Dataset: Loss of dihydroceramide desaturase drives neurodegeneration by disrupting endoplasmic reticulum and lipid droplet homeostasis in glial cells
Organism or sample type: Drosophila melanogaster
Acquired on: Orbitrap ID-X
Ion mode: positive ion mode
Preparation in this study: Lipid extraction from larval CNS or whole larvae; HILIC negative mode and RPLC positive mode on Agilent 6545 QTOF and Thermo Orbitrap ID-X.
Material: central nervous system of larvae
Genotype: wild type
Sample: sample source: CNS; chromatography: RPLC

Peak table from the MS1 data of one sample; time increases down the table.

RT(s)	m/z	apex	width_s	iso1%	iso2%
922	838.552	9.6e4	8	-	-
922	817.509	8.8e4	6	24	-
922	1120.307	8.1e4	4	114	-
922	853.508	7.9e4	5	86	-
922	850.500	7.9e4	2	75	-
922	946.465	7.6e4	4	44	-
922	1487.083	6.7e4	2	-	-
922	1109.316	6.0e4	3	-	-
922	968.447	5.9e4	4	-	-
922	909.521	5.8e4	4	-	-
922	1128.443	5.4e4	5	-	-
922	772.516	4.9e4	5	-	-
922	864.498	4.8e4	5	116	-
922	1110.319	9.7e4	4	-	-
922	862.589	7.5e4	5	-	-
922	890.510	5.4e4	7	-	-
922	842.517	4.4e4	8	-	-
924	1239.846	5.4e4	7	32	-
924	396.899	4.1e4	6	-	-
925	1085.296	4.2e4	3	-	-
925	1393.073	1.5e5	5	-	-
925	1415.056	5.9e4	6	91	58
925	1238.843	5.8e4	5	-	-
925	716.014	4.2e4	5	-	-
925	919.403	4.1e4	6	-	-
926	646.544	2.4e5	5	44	9
926	884.682	1.9e5	5	56	17
926	882.459	7.2e4	5	32	-
926	897.421	4.9e4	5	49	-
926	859.473	2.5e5	6	46	-
926	706.495	2.2e5	6	23	-
926	603.477	1.6e5	5	43	-
926	837.492	1.4e5	6	-	-
926	1394.076	1.3e5	5	47	20
926	567.405	1.1e5	5	35	-
926	790.469	8.7e4	6	49	-
926	1366.010	7.3e4	4	-	-
926	746.484	5.3e4	6	-	-
926	925.419	4.4e4	6	-	-
926	904.440	4.3e4	5	-	-
926	700.487	4.2e4	6	-	-
927	767.462	7.7e4	5	-	-
927	784.452	4.8e4	5	-	-
927	589.461	2.4e5	5	29	-
927	575.445	2.0e5	2	27	-
927	748.633	2.0e5	5	43	11
927	553.390	1.9e5	2	33	-
927	618.513	1.8e5	8	-	-
927	762.648	1.6e5	6	51	16
927	1344.029	1.2e5	5	92	48
927	762.471	5.5e4	6	-	-
927	1049.784	4.5e4	4	-	-
927	604.497	4.1e4	7	-	-
928	745.480	1.3e5	5	-	-
928	838.495	6.0e4	5	-	-
928	1367.014	5.6e4	4	52	-
928	881.455	1.4e5	6	-	-
928	773.479	5.8e4	6	56	-
928	502.498	5.5e4	4	50	-
928	643.517	1.5e5	6	-	-
928	768.466	4.3e4	6	-	-
928	721.466	4.1e4	5	-	-
929	837.620	1.1e5	6	46	24
929	903.437	8.6e4	6	-	-
929	699.484	8.0e4	7	-	-
929	875.440	6.4e4	6	-	-
929	1423.049	5.5e4	6	77	44
930	665.495	2.9e5	5	18	-
930	882.597	8.5e4	6	-	-
930	686.473	6.5e4	6	-	-
931	673.528	4.7e4	6	-	-
931	1492.121	4.5e4	6	-	-
931	1419.089	1.2e5	6	88	37
931	1441.070	5.9e4	5	82	-
931	604.538	5.1e4	7	-	-
932	638.535	2.7e5	6	46	-
932	864.568	5.5e4	6	-	-
932	758.506	4.3e4	3	71	-
932	849.632	4.2e4	8	-	-
932	1490.114	9.6e4	6	128	-
933	729.526	1.3e5	8	-	-
933	680.582	1.0e5	5	39	-
933	627.216	8.3e4	4	61	25
933	847.569	7.5e4	5	-	-
933	1236.826	6.3e4	3	-	-
933	694.598	4.8e4	5	-	-
933	864.595	4.5e4	4	-	-
933	900.504	4.1e4	5	-	-
933	881.281	1.5e5	6	-	-
933	807.585	1.4e5	8	-	-
933	615.458	5.2e4	8	-	-
933	853.249	2.7e5	6	-	-
933	877.261	2.3e5	5	60	-
933	626.215	1.2e5	5	-	-
934	806.492	1.3e5	8	-	-
934	644.525	1.3e5	5	-	-
934	616.493	9.7e4	6	-	-
934	880.259	8.1e4	3	32	-
934	765.537	7.6e4	8	-	-
934	1237.830	5.7e4	4	39	-
934	893.276	5.3e4	4	51	-
934	1208.796	4.1e4	5	78	-
935	854.248	1.5e5	5	44	-
935	220.935	1.5e5	17	-	-
935	431.384	1.2e5	5	-	-
935	720.554	9.3e4	9	43	-
935	882.279	8.8e4	4	-	-
935	982.454	6.4e4	3	-	-
935	1132.477	6.2e4	5	-	-
935	418.881	5.8e4	6	-	-
935	787.566	5.7e4	6	-	-
935	807.495	5.7e4	7	-	-
935	700.427	5.5e4	8	-	-
935	849.518	5.1e4	2	-	-
935	863.648	5.1e4	6	-	-
935	740.542	5.0e4	2	-	-
935	848.573	4.7e4	6	-	-
935	617.497	4.5e4	6	-	-
935	510.436	4.4e4	2	-	-
935	520.333	4.3e4	3	-	-
935	1040.629	4.2e4	2	-	-
935	960.473	6.6e4	7	-	-
935	891.277	5.8e4	7	-	-
935	786.515	5.3e4	6	-	-
935	645.528	4.9e4	6	-	-
936	728.522	2.3e5	8	-	-
936	879.260	1.2e5	5	-	-
936	1000.478	1.1e5	7	61	-
936	876.515	8.1e4	6	-	-
936	892.278	6.9e4	5	-	-
936	279.093	6.3e4	9	-	-
936	658.510	5.4e4	4	-	-
936	333.335	5.1e4	2	-	-
936	614.484	5.0e4	15	-	-
936	938.491	4.6e4	7	-	-
936	515.366	4.2e4	2	-	-
936	716.437	4.1e4	11	-	-
936	860.515	4.1e4	11	-	-
937	522.597	1.8e5	11	-	-
937	868.533	7.7e4	3	64	-
937	1149.843	6.5e4	5	-	-
937	887.507	6.3e4	5	57	-
937	877.017	5.3e4	4	-	-
937	911.512	5.2e4	10	-	-
937	995.463	4.8e4	4	-	-
937	1061.509	4.1e4	7	-	-
937	781.053	2.7e5	6	-	-
937	978.496	2.6e5	9	51	14
937	849.542	1.3e5	10	36	-
937	838.510	1.3e5	9	-	-
937	972.481	7.9e4	10	-	-
937	881.502	7.2e4	6	-	-
937	1258.304	6.4e4	2	64	-
937	1154.459	6.2e4	4	-	-
937	787.065	6.2e4	4	-	-
937	888.604	5.8e4	12	89	-
937	916.526	5.7e4	6	-	-
937	1156.823	5.3e4	2	-	-
937	525.046	5.1e4	1	67	-
937	1248.316	4.9e4	3	-	-
937	980.593	4.2e4	17	-	-
937	532.411	2.4e5	1	-	-
937	553.390	1.3e5	2	-	-
937	890.514	5.2e4	7	97	-
938	842.521	1.8e5	7	66	-
938	859.512	9.4e4	4	-	-
938	1159.331	7.7e4	4	169	-
938	994.463	5.6e4	9	-	-
938	831.658	5.5e4	9	-	-
938	866.026	5.5e4	4	-	-
938	878.525	4.3e4	6	-	-
939	848.538	2.7e5	10	-	-
939	1148.842	2.0e5	3	-	-
939	934.533	1.8e5	5	-	-
939	777.543	1.3e5	4	75	-
939	1034.797	1.1e5	2	-	-
939	808.585	1.0e5	6	-	-
939	879.523	9.7e4	5	95	-
939	958.521	9.5e4	6	-	-
939	1149.343	9.3e4	2	-	-
939	847.680	8.9e4	9	-	-
939	907.528	8.5e4	5	-	-
939	1185.810	8.3e4	1	-	-
939	973.485	6.9e4	2	-	-
939	782.055	6.7e4	4	-	-
939	1148.339	6.6e4	4	-	-
939	910.509	6.6e4	10	-	-
939	1262.800	5.5e4	3	-	-
939	1186.311	5.3e4	3	-	-
939	927.499	5.3e4	5	-	-
939	678.478	5.0e4	2	-	-
939	820.031	4.4e4	6	-	-
939	964.683	4.3e4	4	-	-
939	759.605	3.1e5	4	26	-
939	769.559	1.6e5	5	89	-
939	759.624	1.1e5	6	-	-
939	812.039	5.5e4	4	-	-
939	950.668	4.1e4	4	-	-
940	908.622	2.9e5	5	53	21
940	398.762	6.1e4	4	-	-
940	1174.818	5.0e4	3	-	-
940	759.508	6.8e4	3	-	-
940	901.513	5.2e4	7	-	-
940	763.584	4.4e4	4	-	-
940	604.538	3.1e5	6	-	-
940	846.677	2.6e5	9	-	-
940	575.445	7.3e4	4	-	-
940	1125.299	6.4e4	3	-	-
940	935.536	6.1e4	10	-	-
940	967.694	5.5e4	2	-	-
940	906.606	4.9e4	7	-	-
940	792.530	4.5e4	4	-	-
941	734.593	2.0e5	6	54	-
941	776.640	7.7e4	6	62	-
941	1035.801	6.6e4	4	-	-
941	556.442	5.7e4	4	-	-
941	468.390	4.3e4	12	-	-
941	851.635	1.0e5	6	-	-
941	517.903	9.7e4	4	61	-
941	523.601	6.8e4	3	-	-
941	964.507	1.2e5	6	36	-
941	1470.049	9.7e4	6	101	59
941	711.517	8.4e4	4	59	-
941	605.541	6.7e4	7	-	-
941	861.697	6.4e4	8	-	-
941	1008.470	5.8e4	9	-	-
941	848.474	5.8e4	8	-	-
941	809.589	5.6e4	3	-	-
941	760.534	4.7e4	6	-	-
941	743.511	4.2e4	4	-	-
942	832.507	2.2e5	13	-	-
942	841.659	2.2e5	5	-	-
942	889.664	1.1e5	7	-	-
942	203.081	5.0e4	13	-	-
942	792.553	4.9e4	4	-	-
942	986.489	1.2e5	7	47	-
942	852.639	6.4e4	6	-	-
942	1452.078	4.9e4	2	-	-
942	1217.774	4.8e4	5	-	-
942	619.516	4.3e4	4	-	-
943	833.510	1.2e5	13	40	-
943	866.470	2.0e5	7	53	-
943	826.492	1.5e5	6	46	-
943	1215.767	1.2e5	6	75	-
943	890.667	8.0e4	7	-	-
943	578.523	8.0e4	6	-	-
943	804.489	6.3e4	2	-	-
943	791.449	6.0e4	6	-	-
943	936.567	5.5e4	4	-	-
943	1266.874	5.5e4	4	96	-
943	1440.516	5.0e4	3	-	-
943	1452.009	4.1e4	4	-	-
943	741.526	4.0e4	11	-	-
944	1251.838	3.2e5	5	73	39
944	766.559	2.6e5	6	47	16
944	1401.987	2.0e5	6	-	-
944	778.615	1.8e5	6	-	-
944	1280.889	1.5e5	4	104	-
944	875.648	1.4e5	6	51	14
944	774.459	1.3e5	6	38	-
944	728.462	1.0e5	6	37	-
944	1231.741	9.0e4	5	93	-
944	758.482	6.2e4	4	46	-
944	1294.906	6.1e4	5	89	-
944	749.533	5.9e4	5	68	-
944	842.662	5.0e4	5	-	-
944	1489.531	5.0e4	3	-	-
944	440.358	4.8e4	15	-	-
944	734.544	4.8e4	3	-	-
944	763.596	4.6e4	5	-	-
944	1490.033	4.2e4	4	-	-
944	1422.051	4.1e4	3	-	-
944	735.564	3.0e5	7	37	16
944	721.617	8.6e4	6	37	-
944	794.590	8.7e4	4	50	-
944	693.586	6.1e4	5	-	-
945	746.569	3.3e5	9	-	-
945	577.519	1.6e5	5	-	-
945	663.531	9.3e4	5	29	-
945	1423.969	5.5e4	4	89	-
945	512.504	4.3e4	7	-	-
945	720.614	1.8e5	5	-	-
945	771.514	5.7e4	5	-	-
945	779.618	5.6e4	4	-	-
946	888.452	1.9e5	8	45	-
946	1402.990	1.7e5	6	56	25
946	910.434	8.6e4	7	-	-
946	796.441	7.6e4	7	46	-
946	553.390	7.0e4	4	-	-
946	641.475	1.9e5	6	40	-
946	692.582	1.0e5	5	-	-
946	802.458	6.1e4	7	-	-
947	750.445	4.3e4	7	-	-
947	729.526	1.0e5	6	-	-
947	819.449	7.6e4	6	65	-
947	797.466	4.5e4	7	54	-
947	720.554	8.0e4	9	58	-
947	745.630	7.2e4	6	61	-
947	932.417	5.1e4	7	-	-
949	1474.084	2.3e5	6	85	44
949	728.522	2.1e5	6	-	-
949	722.554	1.5e5	6	51	13
949	1496.066	7.9e4	3	77	46
949	1026.494	5.4e4	5	-	-
949	784.542	2.2e5	7	-	-
949	788.598	1.8e5	8	-	-
949	784.550	1.3e5	2	-	-
949	682.562	6.2e4	5	-	-
949	798.646	6.1e4	4	-	-
949	802.559	5.8e4	5	-	-
949	885.528	5.2e4	5	-	-
949	831.631	4.5e4	6	-	-
950	872.693	1.3e5	8	43	-
950	868.537	1.1e5	6	-	-
950	823.544	1.0e5	7	37	-
950	960.548	8.5e4	5	46	-
950	998.497	4.5e4	4	-	-
950	807.068	1.3e5	5	-	-
950	803.560	7.2e4	3	67	-
950	555.546	4.4e4	4	-	-
951	891.544	3.2e5	5	43	15
951	871.690	2.9e5	7	-	-
951	982.531	2.7e5	6	51	20
951	822.541	2.1e5	7	-	-
951	885.705	1.8e5	6	63	26
951	1004.512	1.2e5	5	50	-
951	597.593	1.1e5	6	39	-
951	714.507	6.9e4	2	-	-
951	611.608	6.7e4	5	-	-
951	755.540	4.5e4	12	-	-
951	474.467	4.2e4	5	-	-
951	905.541	4.2e4	5	-	-
951	532.470	2.0e5	6	42	14
951	554.526	9.3e4	7	46	-
951	864.525	9.0e4	6	-	-
951	795.576	7.8e4	4	99	-
951	869.541	4.9e4	6	-	-
951	789.599	4.6e4	4	-	-
951	942.542	4.2e4	7	57	-
952	874.554	1.6e5	6	51	-
952	785.623	1.5e5	7	-	-
952	844.644	1.2e5	8	-	-
952	242.917	5.6e4	10	-	-
953	830.629	1.2e5	10	-	-
953	568.541	6.6e4	7	-	-
953	757.550	1.5e5	6	-	-
955	716.552	1.1e5	5	-	-
956	744.554	4.7e4	8	43	-
956	717.484	4.3e4	6	-	-
957	845.463	1.1e5	8	-	-
957	958.431	8.6e4	7	49	-
957	685.526	4.7e4	5	-	-
957	952.415	5.1e4	7	-	-
958	220.935	7.6e4	13	-	-
958	818.468	4.1e4	11	-	-
958	937.453	6.8e4	8	-	-
959	594.509	1.7e5	5	37	-
959	824.485	4.1e4	7	-	-
959	1020.781	8.5e4	8	-	-
959	768.551	7.0e4	6	47	-
959	636.556	6.0e4	6	-	-
960	791.612	4.9e4	5	-	-
960	722.507	4.7e4	11	-	-
960	829.477	4.1e4	7	-	-
960	566.478	2.2e5	5	41	9
960	1466.011	9.0e4	6	-	-
960	510.895	8.0e4	6	69	-
960	1416.041	8.0e4	6	110	46
960	448.291	7.1e4	20	-	-
960	794.554	6.7e4	5	61	-
960	1094.757	6.7e4	6	-	-
960	974.749	6.6e4	4	66	-
960	1462.001	6.2e4	2	-	-
960	1473.491	5.5e4	2	-	-
960	1104.243	4.9e4	6	-	-
961	892.486	2.8e5	11	41	-
961	822.456	1.4e5	13	-	-
961	801.478	1.2e5	8	-	-
961	1093.252	1.0e5	5	-	-
961	639.612	9.9e4	14	-	-
961	1474.082	8.3e4	5	-	-
961	1184.242	8.1e4	3	-	-
961	790.611	7.3e4	7	-	-
961	1021.785	7.0e4	6	53	-
961	1478.006	6.9e4	8	-	-
961	1470.989	6.5e4	6	-	-
961	810.600	6.5e4	6	-	-
961	1462.084	6.0e4	3	-	-
961	763.586	6.0e4	6	-	-
961	831.658	5.2e4	6	-	-
961	756.480	4.8e4	6	-	-
961	717.467	4.4e4	5	-	-
961	1432.537	4.4e4	3	-	-
961	1085.764	4.3e4	3	-	-
961	1476.500	4.2e4	6	-	-
961	1443.527	1.1e5	5	91	-
961	735.496	8.5e4	6	-	-
961	630.509	6.4e4	3	-	-
961	554.478	4.2e4	7	-	-
962	800.474	2.3e5	10	-	-
